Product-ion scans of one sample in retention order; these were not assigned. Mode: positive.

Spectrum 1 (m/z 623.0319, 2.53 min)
{"mz": [125.991, 269.938, 274.933, 287.948, 289.944, 331.954, 351.961, 373.965, 393.971, 413.978, 415.973, 455.989, 475.994, 477.990, 540.007, 541.010, 558.018, 623.032],
 "RelativeIntensity": [17, 15, 11, 15, 17, 28, 17, 11, 37, 26, 19, 27, 33, 43, 83, 13, 32, 100]}

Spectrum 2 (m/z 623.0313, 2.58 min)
{"mz": [269.937, 289.943, 290.928, 291.937, 331.954, 333.952, 351.961, 353.956, 393.970, 413.977, 415.970, 455.989, 475.995, 477.990, 540.006, 541.011, 558.015, 623.031],
 "RelativeIntensity": [14, 20, 12, 11, 24, 10, 20, 10, 50, 28, 23, 32, 38, 52, 84, 12, 36, 100]}

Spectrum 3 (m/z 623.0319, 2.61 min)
{"mz": [269.937, 289.943, 290.927, 291.938, 331.954, 333.950, 351.961, 353.956, 393.971, 413.978, 415.973, 455.988, 457.985, 475.995, 477.990, 540.007, 558.018, 623.032],
 "RelativeIntensity": [22, 22, 16, 14, 41, 14, 32, 13, 63, 39, 29, 41, 14, 41, 58, 99, 31, 100]}

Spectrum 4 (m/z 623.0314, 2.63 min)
{"mz": [125.992, 269.936, 289.943, 290.927, 291.938, 331.953, 333.949, 351.960, 353.957, 393.970, 413.976, 415.971, 455.987, 475.993, 477.989, 540.006, 558.017, 623.032],
 "RelativeIntensity": [15, 18, 19, 19, 17, 39, 14, 26, 15, 59, 31, 30, 39, 45, 54, 99, 36, 100]}

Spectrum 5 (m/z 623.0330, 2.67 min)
{"mz": [269.938, 289.943, 290.928, 291.939, 331.954, 351.961, 353.956, 393.970, 413.977, 415.973, 455.988, 457.983, 475.995, 477.990, 540.007, 541.009, 558.018, 623.032],
 "RelativeIntensity": [14, 20, 14, 13, 33, 21, 13, 51, 34, 29, 36, 12, 42, 57, 100, 13, 37, 95]}

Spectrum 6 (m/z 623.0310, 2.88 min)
{"mz": [125.991, 269.937, 289.943, 290.927, 311.948, 331.954, 351.960, 353.956, 393.970, 413.977, 415.972, 455.988, 457.985, 475.994, 477.990, 540.006, 558.017, 623.032],
 "RelativeIntensity": [16, 16, 26, 17, 13, 38, 23, 13, 58, 39, 31, 37, 14, 44, 59, 100, 39, 98]}

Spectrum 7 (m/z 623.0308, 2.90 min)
{"mz": [125.992, 269.937, 289.943, 290.929, 291.939, 331.954, 351.960, 353.955, 393.970, 413.977, 415.972, 455.988, 457.986, 475.993, 477.989, 540.006, 558.017, 623.032],
 "RelativeIntensity": [14, 20, 20, 15, 14, 30, 20, 13, 55, 30, 26, 33, 13, 40, 51, 87, 31, 100]}

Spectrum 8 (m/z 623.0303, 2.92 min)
{"mz": [125.991, 269.937, 289.943, 290.928, 331.954, 333.950, 351.961, 353.955, 373.966, 393.970, 413.978, 415.971, 455.987, 475.994, 477.989, 540.006, 558.018, 623.032],
 "RelativeIntensity": [13, 20, 22, 18, 38, 14, 22, 17, 13, 53, 35, 30, 39, 47, 58, 94, 37, 100]}

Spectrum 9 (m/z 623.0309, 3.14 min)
{"mz": [125.991, 269.937, 289.944, 291.939, 331.954, 351.961, 353.954, 373.964, 393.971, 413.977, 415.973, 455.988, 475.994, 477.989, 540.006, 541.008, 558.017, 623.032],
 "RelativeIntensity": [14, 19, 24, 14, 36, 29, 14, 13, 63, 35, 25, 34, 41, 64, 98, 14, 34, 100]}

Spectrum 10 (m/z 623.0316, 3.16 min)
{"mz": [269.937, 289.943, 291.939, 311.949, 331.954, 351.960, 353.956, 393.971, 413.977, 415.974, 455.989, 457.983, 475.994, 477.990, 540.007, 541.009, 558.017, 623.032],
 "RelativeIntensity": [13, 22, 13, 13, 27, 26, 12, 49, 32, 24, 35, 12, 37, 49, 93, 12, 33, 100]}

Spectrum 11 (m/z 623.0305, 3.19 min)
{"mz": [125.992, 269.938, 287.947, 289.944, 291.939, 331.954, 351.960, 393.970, 413.977, 415.973, 455.987, 457.984, 475.994, 477.990, 540.006, 541.009, 558.017, 623.031],
 "RelativeIntensity": [13, 19, 12, 23, 15, 40, 28, 63, 36, 28, 42, 12, 42, 55, 99, 13, 38, 100]}

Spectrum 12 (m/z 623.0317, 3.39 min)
{"mz": [125.992, 269.937, 289.944, 290.929, 331.954, 351.961, 393.971, 395.968, 413.977, 415.973, 455.988, 457.983, 475.994, 477.990, 540.007, 541.011, 558.020, 623.032],
 "RelativeIntensity": [14, 19, 20, 13, 35, 30, 55, 13, 36, 26, 38, 12, 43, 57, 94, 13, 36, 100]}

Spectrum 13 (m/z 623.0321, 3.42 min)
{"mz": [125.991, 269.937, 289.944, 290.928, 291.939, 331.954, 351.961, 393.971, 413.977, 415.973, 455.988, 457.984, 475.994, 477.989, 540.007, 541.007, 558.018, 623.032],
 "RelativeIntensity": [15, 17, 25, 19, 15, 39, 24, 62, 40, 28, 39, 14, 39, 58, 100, 12, 35, 98]}

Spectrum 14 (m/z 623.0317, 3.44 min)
{"mz": [125.991, 269.937, 289.943, 290.927, 291.939, 331.954, 351.959, 373.964, 393.970, 413.977, 415.972, 455.988, 475.994, 477.989, 540.006, 541.008, 558.017, 623.033],
 "RelativeIntensity": [11, 15, 17, 11, 10, 29, 18, 11, 36, 25, 23, 31, 33, 41, 80, 10, 29, 100]}

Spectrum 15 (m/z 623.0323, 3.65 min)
{"mz": [125.992, 269.936, 289.944, 290.927, 291.941, 331.954, 351.960, 353.956, 393.971, 413.977, 415.973, 455.988, 457.983, 475.994, 477.989, 540.006, 558.017, 623.032],
 "RelativeIntensity": [13, 13, 21, 13, 14, 27, 21, 12, 50, 32, 24, 30, 11, 41, 52, 97, 35, 100]}

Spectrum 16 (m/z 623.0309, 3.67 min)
{"mz": [125.991, 269.938, 289.943, 290.928, 291.939, 331.954, 351.959, 353.957, 393.971, 413.977, 415.972, 455.987, 475.994, 477.990, 540.006, 541.009, 558.016, 623.031],
 "RelativeIntensity": [16, 18, 22, 15, 13, 36, 25, 12, 52, 36, 28, 37, 38, 47, 100, 11, 37, 83]}

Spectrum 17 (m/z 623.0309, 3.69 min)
{"mz": [125.992, 269.937, 287.948, 289.944, 290.927, 331.953, 351.961, 393.970, 395.965, 413.976, 415.972, 455.987, 475.994, 477.989, 540.006, 541.008, 558.018, 623.032],
 "RelativeIntensity": [15, 16, 12, 21, 13, 34, 23, 53, 11, 35, 26, 35, 37, 54, 100, 12, 34, 88]}

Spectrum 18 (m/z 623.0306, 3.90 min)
{"mz": [269.937, 289.944, 290.928, 291.938, 329.958, 331.954, 351.961, 373.964, 393.970, 413.977, 415.972, 455.988, 475.993, 477.990, 540.007, 541.010, 558.018, 623.031],
 "RelativeIntensity": [18, 22, 14, 14, 13, 32, 22, 13, 52, 31, 28, 37, 40, 59, 100, 14, 32, 94]}

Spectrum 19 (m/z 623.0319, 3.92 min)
{"mz": [125.992, 269.938, 289.943, 290.928, 291.939, 329.958, 331.953, 351.960, 353.957, 393.971, 413.977, 415.973, 455.987, 475.994, 477.990, 540.008, 558.017, 623.031],
 "RelativeIntensity": [14, 15, 24, 12, 13, 12, 32, 24, 14, 55, 32, 29, 39, 37, 53, 93, 33, 100]}

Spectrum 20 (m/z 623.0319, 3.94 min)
{"mz": [125.991, 269.937, 289.943, 290.927, 331.954, 333.948, 351.961, 353.957, 393.971, 413.977, 415.972, 455.988, 457.983, 475.995, 477.989, 540.007, 558.017, 623.032],
 "RelativeIntensity": [16, 14, 21, 15, 36, 15, 26, 17, 59, 33, 28, 42, 15, 44, 60, 99, 40, 100]}

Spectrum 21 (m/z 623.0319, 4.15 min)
{"mz": [125.992, 269.937, 289.943, 290.928, 329.958, 331.953, 351.960, 393.971, 413.976, 415.974, 455.988, 457.985, 475.994, 477.990, 540.006, 541.009, 558.017, 623.032],
 "RelativeIntensity": [11, 14, 18, 10, 11, 23, 19, 41, 25, 23, 30, 10, 31, 48, 83, 11, 28, 100]}

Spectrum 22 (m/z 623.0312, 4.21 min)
{"mz": [125.991, 269.937, 289.944, 290.926, 291.939, 331.953, 351.961, 393.971, 395.968, 413.977, 415.973, 455.987, 475.994, 477.990, 540.006, 541.008, 558.017, 623.031],
 "RelativeIntensity": [11, 11, 21, 11, 10, 27, 19, 42, 10, 28, 21, 26, 34, 46, 81, 10, 32, 100]}

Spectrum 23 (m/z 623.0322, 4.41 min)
{"mz": [125.990, 269.938, 289.942, 290.927, 329.957, 331.954, 333.949, 351.960, 393.970, 413.976, 415.972, 455.986, 475.993, 477.989, 540.006, 541.008, 558.015, 623.031],
 "RelativeIntensity": [11, 14, 18, 12, 11, 25, 11, 20, 43, 29, 23, 30, 37, 36, 82, 11, 36, 100]}

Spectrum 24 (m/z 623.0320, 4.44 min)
{"mz": [125.991, 269.937, 287.947, 289.943, 290.927, 331.952, 351.960, 353.955, 393.970, 413.977, 415.972, 455.986, 457.982, 475.994, 477.989, 540.007, 558.017, 623.032],
 "RelativeIntensity": [13, 14, 10, 18, 12, 27, 17, 11, 38, 31, 20, 30, 11, 31, 42, 84, 29, 100]}

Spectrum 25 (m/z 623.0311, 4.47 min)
{"mz": [125.992, 289.943, 290.928, 329.958, 331.954, 333.947, 351.960, 393.971, 413.978, 415.972, 455.987, 457.983, 475.993, 477.989, 540.006, 541.007, 558.017, 623.033],
 "RelativeIntensity": [12, 15, 10, 10, 31, 9, 16, 42, 24, 23, 28, 12, 33, 39, 76, 11, 30, 100]}

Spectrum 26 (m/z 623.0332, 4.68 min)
{"mz": [125.992, 269.936, 289.945, 290.927, 311.949, 331.954, 333.950, 351.960, 353.955, 393.971, 413.977, 415.973, 455.987, 475.994, 477.989, 540.007, 558.017, 623.031],
 "RelativeIntensity": [12, 11, 11, 10, 11, 23, 10, 18, 11, 35, 22, 22, 24, 29, 38, 75, 29, 100]}

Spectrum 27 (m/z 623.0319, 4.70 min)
{"mz": [125.991, 269.936, 289.945, 290.926, 331.954, 351.961, 353.957, 393.971, 413.977, 415.971, 455.988, 457.982, 475.994, 477.989, 540.006, 541.009, 558.017, 623.032],
 "RelativeIntensity": [11, 15, 21, 12, 30, 21, 13, 47, 30, 14, 31, 10, 30, 41, 81, 12, 29, 100]}

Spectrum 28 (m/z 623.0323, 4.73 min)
{"mz": [125.992, 269.937, 287.948, 289.944, 290.927, 331.954, 351.961, 393.971, 413.977, 415.972, 455.987, 457.981, 475.994, 477.989, 540.006, 541.008, 558.018, 623.032],
 "RelativeIntensity": [10, 12, 9, 16, 11, 24, 14, 38, 24, 19, 25, 9, 30, 39, 70, 9, 26, 100]}

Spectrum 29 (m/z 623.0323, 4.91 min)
{"mz": [125.991, 269.937, 287.946, 289.944, 291.937, 329.958, 331.952, 351.959, 393.970, 413.976, 415.974, 455.988, 457.983, 475.994, 477.988, 540.007, 558.017, 623.033],
 "RelativeIntensity": [10, 12, 9, 15, 9, 9, 21, 14, 34, 22, 16, 24, 8, 25, 39, 69, 26, 100]}

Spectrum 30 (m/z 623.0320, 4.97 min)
{"mz": [125.992, 269.938, 287.948, 289.944, 290.927, 291.939, 331.954, 333.949, 351.959, 393.970, 413.977, 415.973, 455.988, 475.994, 477.990, 540.007, 558.018, 623.032],
 "RelativeIntensity": [14, 16, 13, 25, 15, 15, 35, 13, 27, 60, 36, 32, 41, 44, 57, 98, 36, 100]}

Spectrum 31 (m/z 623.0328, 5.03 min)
{"mz": [269.937, 289.943, 290.926, 291.938, 331.953, 351.960, 353.957, 393.971, 413.977, 415.972, 455.988, 457.982, 475.996, 477.991, 540.007, 541.008, 558.019, 623.033],
 "RelativeIntensity": [11, 18, 11, 10, 26, 17, 10, 44, 25, 22, 28, 11, 33, 45, 81, 11, 30, 100]}

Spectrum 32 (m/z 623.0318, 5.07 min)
{"mz": [125.991, 269.937, 289.942, 291.940, 329.959, 331.954, 351.958, 353.955, 393.971, 413.977, 415.971, 455.987, 475.993, 477.989, 540.006, 541.011, 558.016, 623.031],
 "RelativeIntensity": [13, 11, 15, 11, 12, 24, 19, 10, 35, 26, 21, 25, 34, 41, 77, 10, 26, 100]}

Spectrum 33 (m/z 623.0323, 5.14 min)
{"mz": [125.992, 269.938, 289.943, 290.928, 291.940, 331.954, 333.949, 351.961, 353.955, 393.971, 413.977, 415.974, 455.989, 475.992, 477.990, 540.007, 558.016, 623.032],
 "RelativeIntensity": [11, 13, 20, 8, 10, 25, 9, 19, 11, 47, 25, 17, 27, 25, 41, 73, 28, 100]}

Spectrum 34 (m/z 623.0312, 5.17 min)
{"mz": [125.991, 269.936, 289.944, 290.928, 291.939, 331.955, 351.961, 393.970, 413.978, 415.973, 455.987, 457.983, 475.993, 477.991, 540.006, 541.010, 558.017, 623.031],
 "RelativeIntensity": [15, 15, 21, 14, 14, 28, 22, 44, 24, 24, 32, 12, 31, 42, 87, 12, 27, 100]}

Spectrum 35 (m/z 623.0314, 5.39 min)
{"mz": [125.991, 289.944, 290.927, 291.940, 331.954, 351.960, 353.956, 393.972, 413.978, 415.972, 455.988, 457.983, 475.993, 477.991, 540.006, 541.010, 558.018, 623.032],
 "RelativeIntensity": [10, 12, 10, 10, 26, 16, 9, 38, 24, 18, 26, 10, 28, 40, 73, 11, 32, 100]}

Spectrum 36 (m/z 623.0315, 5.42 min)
{"mz": [269.938, 287.949, 289.946, 290.926, 291.940, 331.953, 333.951, 351.959, 393.971, 413.976, 415.971, 455.988, 475.992, 477.991, 540.007, 541.008, 558.016, 623.032],
 "RelativeIntensity": [15, 11, 20, 10, 12, 28, 11, 22, 45, 23, 21, 31, 34, 39, 81, 11, 29, 100]}

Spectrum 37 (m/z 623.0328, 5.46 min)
{"mz": [125.991, 269.937, 274.933, 289.944, 290.928, 331.954, 351.959, 393.970, 413.977, 415.972, 455.989, 457.986, 475.993, 477.990, 540.005, 541.006, 558.016, 623.031],
 "RelativeIntensity": [11, 11, 10, 14, 10, 26, 18, 37, 28, 16, 28, 10, 29, 36, 71, 11, 23, 100]}

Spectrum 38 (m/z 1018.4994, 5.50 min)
{"mz": [954.497, 955.498, 1018.496],
 "RelativeIntensity": [12, 5, 100]}

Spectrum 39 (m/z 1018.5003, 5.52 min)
{"mz": [954.500, 955.499, 1018.496],
 "RelativeIntensity": [11, 5, 100]}

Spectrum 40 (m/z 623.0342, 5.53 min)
{"mz": [125.992, 269.939, 289.943, 290.927, 331.955, 333.949, 351.961, 353.957, 393.971, 413.977, 415.972, 455.987, 457.982, 475.994, 477.989, 540.006, 558.016, 623.031],
 "RelativeIntensity": [12, 13, 19, 12, 25, 11, 18, 10, 39, 23, 20, 27, 12, 34, 42, 69, 24, 100]}

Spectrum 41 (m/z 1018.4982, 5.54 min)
{"mz": [954.500, 955.503, 1018.496],
 "RelativeIntensity": [12, 5, 100]}

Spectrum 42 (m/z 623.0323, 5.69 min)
{"mz": [269.937, 287.948, 289.943, 290.928, 291.940, 329.957, 331.955, 333.949, 351.959, 393.970, 413.977, 415.972, 455.988, 475.994, 477.990, 540.007, 558.017, 623.032],
 "RelativeIntensity": [16, 13, 22, 14, 16, 13, 38, 14, 25, 51, 34, 20, 36, 48, 51, 86, 30, 100]}

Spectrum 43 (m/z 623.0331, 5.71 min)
{"mz": [125.992, 269.937, 289.942, 290.926, 291.939, 311.950, 331.955, 351.961, 393.970, 413.976, 415.973, 455.987, 475.994, 477.989, 540.007, 541.008, 558.016, 623.032],
 "RelativeIntensity": [14, 14, 21, 12, 12, 12, 29, 16, 48, 31, 26, 32, 33, 41, 81, 16, 33, 100]}

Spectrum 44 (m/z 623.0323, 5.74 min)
{"mz": [125.991, 269.936, 289.943, 290.926, 291.939, 331.954, 333.950, 351.960, 393.971, 413.976, 415.971, 455.988, 475.993, 477.990, 540.007, 541.010, 558.015, 623.030],
 "RelativeIntensity": [12, 16, 18, 15, 10, 26, 13, 18, 46, 26, 23, 26, 31, 47, 72, 10, 30, 100]}

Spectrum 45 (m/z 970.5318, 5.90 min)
{"mz": [953.501, 970.530],
 "RelativeIntensity": [2, 100]}

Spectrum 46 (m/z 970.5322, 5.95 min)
{"mz": [953.499, 970.530],
 "RelativeIntensity": [2, 100]}

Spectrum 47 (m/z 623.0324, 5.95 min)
{"mz": [125.992, 269.936, 289.943, 290.927, 291.939, 331.954, 351.959, 393.971, 413.979, 415.973, 455.987, 457.983, 475.993, 477.990, 540.006, 541.008, 558.016, 623.031],
 "RelativeIntensity": [10, 11, 16, 12, 15, 27, 18, 42, 25, 23, 32, 10, 30, 44, 71, 9, 30, 100]}

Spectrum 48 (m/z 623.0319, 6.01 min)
{"mz": [125.992, 269.937, 289.943, 290.927, 291.939, 331.953, 351.961, 393.970, 413.977, 415.973, 455.987, 457.984, 475.994, 477.990, 540.005, 541.009, 558.018, 623.031],
 "RelativeIntensity": [18, 20, 25, 13, 13, 34, 21, 58, 35, 28, 41, 13, 42, 55, 95, 14, 33, 100]}

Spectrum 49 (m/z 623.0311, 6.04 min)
{"mz": [125.993, 269.936, 287.947, 289.943, 290.927, 291.938, 331.954, 351.960, 353.958, 393.972, 413.978, 415.973, 455.988, 475.992, 477.989, 540.007, 558.015, 623.031],
 "RelativeIntensity": [14, 20, 13, 22, 15, 12, 28, 28, 11, 42, 29, 28, 33, 31, 49, 81, 29, 100]}

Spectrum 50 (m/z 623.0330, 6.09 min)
{"mz": [125.992, 269.935, 289.944, 290.927, 331.954, 333.948, 351.959, 353.956, 393.971, 413.978, 415.972, 455.989, 475.993, 477.990, 540.006, 541.009, 558.015, 623.031],
 "RelativeIntensity": [11, 12, 18, 12, 26, 10, 20, 10, 45, 31, 21, 30, 29, 42, 80, 10, 32, 100]}

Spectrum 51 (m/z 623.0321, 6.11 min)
{"mz": [125.992, 269.936, 287.949, 289.944, 290.928, 291.939, 329.960, 331.954, 351.961, 393.971, 413.979, 415.973, 455.987, 475.994, 477.990, 540.006, 558.017, 623.031],
 "RelativeIntensity": [11, 14, 10, 16, 11, 10, 10, 21, 19, 41, 20, 22, 27, 32, 39, 80, 26, 100]}

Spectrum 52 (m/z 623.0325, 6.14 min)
{"mz": [269.937, 287.947, 289.944, 291.938, 331.953, 351.960, 373.964, 393.972, 395.968, 413.976, 415.972, 455.988, 475.994, 477.990, 540.006, 541.010, 558.016, 623.031],
 "RelativeIntensity": [14, 11, 19, 13, 28, 18, 10, 38, 9, 26, 23, 33, 36, 46, 86, 12, 29, 100]}

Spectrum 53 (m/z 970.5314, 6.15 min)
{"mz": [897.513, 953.503, 970.530],
 "RelativeIntensity": [1, 2, 100]}

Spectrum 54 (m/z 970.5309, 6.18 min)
{"mz": [953.510, 954.507, 970.531],
 "RelativeIntensity": [2, 1, 100]}

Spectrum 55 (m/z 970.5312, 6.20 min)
{"mz": [897.514, 953.510, 970.530],
 "RelativeIntensity": [1, 2, 100]}

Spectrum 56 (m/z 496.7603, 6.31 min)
{"mz": [70.065, 86.096, 142.159, 232.117, 496.758],
 "RelativeIntensity": [6, 6, 10, 5, 100]}

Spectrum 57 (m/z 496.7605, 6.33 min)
{"mz": [86.097, 142.159, 336.834, 496.759],
 "RelativeIntensity": [8, 7, 5, 100]}

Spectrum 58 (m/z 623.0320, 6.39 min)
{"mz": [125.992, 269.938, 289.943, 290.929, 291.939, 329.960, 331.954, 351.959, 353.956, 393.972, 413.978, 415.973, 455.988, 475.994, 477.990, 540.007, 558.019, 623.031],
 "RelativeIntensity": [13, 9, 18, 14, 10, 9, 27, 18, 9, 35, 21, 18, 28, 30, 37, 70, 28, 100]}

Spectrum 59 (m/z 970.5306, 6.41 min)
{"mz": [897.511, 936.480, 953.506, 970.530],
 "RelativeIntensity": [1, 1, 1, 100]}

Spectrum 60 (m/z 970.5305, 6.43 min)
{"mz": [897.520, 925.508, 926.506, 953.508, 954.509, 970.531],
 "RelativeIntensity": [1, 1, 1, 2, 1, 100]}

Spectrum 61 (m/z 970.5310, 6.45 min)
{"mz": [897.516, 898.513, 925.510, 953.503, 954.507, 970.530],
 "RelativeIntensity": [1, 1, 1, 2, 1, 100]}

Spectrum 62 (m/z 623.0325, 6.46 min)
{"mz": [125.991, 269.937, 289.943, 290.926, 329.959, 331.953, 333.949, 351.961, 393.971, 395.967, 413.978, 415.974, 455.988, 475.994, 477.989, 540.007, 558.017, 623.032],
 "RelativeIntensity": [12, 15, 17, 13, 10, 28, 9, 21, 46, 11, 26, 24, 27, 36, 44, 74, 30, 100]}

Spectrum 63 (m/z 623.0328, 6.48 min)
{"mz": [125.992, 269.937, 289.942, 290.930, 291.940, 331.954, 351.959, 393.970, 413.975, 415.972, 455.987, 457.982, 475.994, 477.988, 540.006, 541.011, 558.017, 623.031],
 "RelativeIntensity": [11, 11, 15, 11, 12, 28, 18, 47, 27, 24, 31, 10, 35, 40, 80, 9, 29, 100]}

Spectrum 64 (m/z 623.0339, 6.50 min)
{"mz": [125.992, 269.936, 289.943, 290.926, 291.942, 331.953, 351.961, 393.970, 413.978, 415.972, 455.987, 457.984, 475.994, 477.990, 540.007, 541.012, 558.016, 623.032],
 "RelativeIntensity": [9, 11, 14, 11, 11, 28, 16, 37, 23, 22, 35, 11, 30, 38, 74, 9, 25, 100]}

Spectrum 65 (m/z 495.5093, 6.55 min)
{"mz": [70.065, 86.097, 87.055, 112.087, 142.159, 156.174, 336.832, 337.165, 484.766, 485.267, 485.768, 493.282, 493.776],
 "RelativeIntensity": [28, 68, 32, 49, 100, 36, 75, 45, 57, 42, 86, 63, 61]}

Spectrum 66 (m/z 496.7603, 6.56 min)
{"mz": [70.066, 86.097, 112.087, 142.160, 336.831, 496.759],
 "RelativeIntensity": [4, 6, 6, 11, 7, 100]}

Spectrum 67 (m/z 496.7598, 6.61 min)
{"mz": [70.065, 86.096, 142.159, 336.833, 337.164, 494.772, 496.759],
 "RelativeIntensity": [4, 3, 7, 9, 6, 4, 100]}

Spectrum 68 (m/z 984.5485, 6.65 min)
{"mz": [970.527, 984.547],
 "RelativeIntensity": [3, 100]}

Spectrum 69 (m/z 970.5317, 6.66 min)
{"mz": [897.513, 898.520, 925.508, 926.509, 953.505, 954.505, 970.529],
 "RelativeIntensity": [1, 1, 1, 1, 2, 1, 100]}

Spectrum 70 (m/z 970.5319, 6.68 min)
{"mz": [897.515, 898.521, 925.507, 953.505, 954.511, 970.531],
 "RelativeIntensity": [1, 1, 1, 2, 1, 100]}

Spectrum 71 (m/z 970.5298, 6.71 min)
{"mz": [897.513, 898.517, 925.512, 926.511, 952.518, 953.508, 954.506, 970.530],
 "RelativeIntensity": [1, 1, 1, 1, 1, 2, 1, 100]}

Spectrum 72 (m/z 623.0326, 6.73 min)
{"mz": [125.992, 269.938, 289.945, 290.926, 329.957, 331.953, 351.962, 353.954, 373.963, 393.971, 413.977, 415.973, 455.987, 475.994, 477.991, 540.006, 558.019, 623.031],
 "RelativeIntensity": [15, 10, 16, 13, 9, 29, 17, 9, 9, 48, 24, 24, 27, 31, 40, 74, 25, 100]}

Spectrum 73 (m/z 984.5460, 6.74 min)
{"mz": [970.530, 984.546],
 "RelativeIntensity": [3, 100]}

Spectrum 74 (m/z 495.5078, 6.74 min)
{"mz": [70.065, 86.096, 87.055, 88.040, 112.088, 142.160, 156.175, 336.831, 337.167, 484.271, 484.768, 485.768, 486.268, 493.278, 493.778],
 "RelativeIntensity": [38, 44, 34, 30, 57, 90, 59, 99, 33, 47, 72, 74, 64, 94, 100]}

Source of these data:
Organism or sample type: Pseudoalteromonas
Mass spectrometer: impact II
Material: bacterial culture from coral isolate
Extract: dried (lyophilized) material
Keywords: microbeMAAST, Burkholderia, Virbrio
